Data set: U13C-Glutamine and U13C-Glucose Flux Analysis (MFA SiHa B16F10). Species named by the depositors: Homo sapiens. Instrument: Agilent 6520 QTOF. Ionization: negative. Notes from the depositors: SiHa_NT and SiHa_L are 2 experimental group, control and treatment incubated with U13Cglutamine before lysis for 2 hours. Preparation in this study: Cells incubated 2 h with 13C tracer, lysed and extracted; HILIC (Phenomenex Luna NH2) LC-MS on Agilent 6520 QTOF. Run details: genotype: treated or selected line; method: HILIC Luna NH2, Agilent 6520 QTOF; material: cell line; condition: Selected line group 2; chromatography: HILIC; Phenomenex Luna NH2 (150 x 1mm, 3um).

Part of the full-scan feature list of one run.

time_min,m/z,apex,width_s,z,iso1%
10.13,408.080,1.5e3,16,-,-
10.13,558.361,1.2e3,20,-,-
10.13,269.976,1.1e3,6,-,-
10.13,1010.024,1.1e3,13,-,-
10.14,288.984,2.5e3,18,-,-
10.14,137.035,2.4e3,33,-,-
10.16,291.996,3.2e3,16,-,-
10.18,257.081,1.3e3,11,-,-
10.18,332.073,1.2e3,7,-,-
10.23,549.176,2.4e3,17,1,37
10.24,116.071,2.1e3,54,-,-
10.24,278.065,1.7e3,9,-,-
10.26,399.057,1.4e3,14,-,-
10.26,171.138,1.1e3,29,-,-
10.28,465.171,1.7e3,35,-,-
10.28,164.064,1.1e3,13,-,-
10.31,444.204,1.6e3,12,-,-
10.31,140.012,1.3e3,34,-,-
10.31,173.955,1.1e3,10,-,-
10.31,136.050,1.1e3,31,-,-
10.33,227.201,1.4e3,44,-,-
10.34,391.109,1.3e3,15,-,-
10.34,401.053,1.2e3,16,-,-
10.38,373.164,1.2e3,8,-,-
10.39,131.045,2.0e3,23,-,-
10.39,157.122,1.8e3,78,-,-
10.39,309.111,1.5e3,21,-,-
10.39,265.149,1.3e3,6,-,-
10.41,287.143,2.8e3,19,2,40
10.41,372.109,1.4e3,8,-,-
10.41,132.049,1.2e3,8,-,-
10.41,281.092,1.1e3,12,-,-
10.43,272.006,2.2e3,18,-,-
10.43,144.064,1.4e3,22,-,-
10.43,287.643,1.1e3,17,-,-
10.43,185.993,1.1e3,19,-,-
10.44,130.042,3.5e3,20,-,-
10.44,331.112,2.7e3,27,-,-
10.44,156.004,1.6e3,12,-,-
10.44,391.103,1.5e3,18,-,-
10.44,180.065,1.4e3,30,-,-
10.44,389.116,1.1e3,25,-,-
10.46,208.934,1.6e3,40,-,-
10.46,304.064,1.5e3,4,-,-
10.48,136.936,1.7e3,16,-,-
10.48,345.092,1.6e3,12,-,-
10.51,150.016,1.5e3,14,-,-
10.51,304.059,1.3e3,7,-,-
10.53,130.086,1.6e3,61,-,-
10.54,272.011,1.7e3,9,-,-
10.54,257.048,1.4e3,4,-,-
10.54,211.073,1.1e3,12,-,-
10.56,234.002,1.7e3,13,-,-
10.58,325.031,1.7e3,21,-,-
10.59,134.972,1.1e3,23,-,-
10.61,185.022,2.1e3,22,-,-
10.61,152.938,1.7e3,31,-,-
10.61,216.039,1.3e3,14,-,-
10.61,230.918,1.1e3,12,-,-
10.63,194.939,2.6e3,44,-,-
10.63,296.049,1.7e3,23,-,-
10.63,233.046,1.3e3,12,-,-
10.63,246.898,1.2e3,18,-,-
10.64,136.937,2.7e3,23,-,-
10.64,282.009,1.3e3,17,-,-
10.66,174.955,1.6e3,41,-,-
10.66,336.905,1.5e3,31,-,-
10.68,228.931,1.3e3,15,-,-
10.69,188.938,3.3e3,18,-,-
10.69,257.045,2.2e3,13,-,-
10.69,156.952,1.7e3,19,-,-
10.69,176.928,1.3e3,51,-,-
10.69,122.967,1.1e3,16,-,-
10.71,148.052,2.7e3,22,-,-
10.71,405.158,2.3e3,15,-,-
10.71,294.901,1.4e3,16,-,-
10.71,116.035,1.3e3,19,-,-
10.71,292.892,1.3e3,28,-,-
10.73,258.047,3.4e3,32,-,-
10.73,222.932,1.4e3,20,-,-
10.73,186.037,1.3e3,40,-,-
10.73,254.907,1.2e3,20,-,-
10.76,340.050,1.8e3,48,-,-
10.76,352.859,1.4e3,16,-,-
10.76,339.044,1.1e3,24,-,-
10.78,118.050,2.7e3,43,-,-
10.78,289.067,1.6e3,23,-,-
10.79,198.966,3.1e3,36,-,-
10.79,74.025,2.3e3,10,-,-
10.79,358.889,1.8e3,14,-,-
10.79,280.135,1.6e3,20,-,-
10.81,443.131,2.8e3,17,-,-
10.81,304.936,1.7e3,18,-,-
10.81,380.930,1.1e3,7,-,-
10.84,272.119,2.1e3,11,-,-
10.84,270.941,2.1e3,19,-,-
10.84,215.037,1.5e3,11,-,-
10.84,211.074,1.4e3,10,-,-
10.84,283.068,1.4e3,16,-,-
10.84,302.950,1.2e3,22,-,-
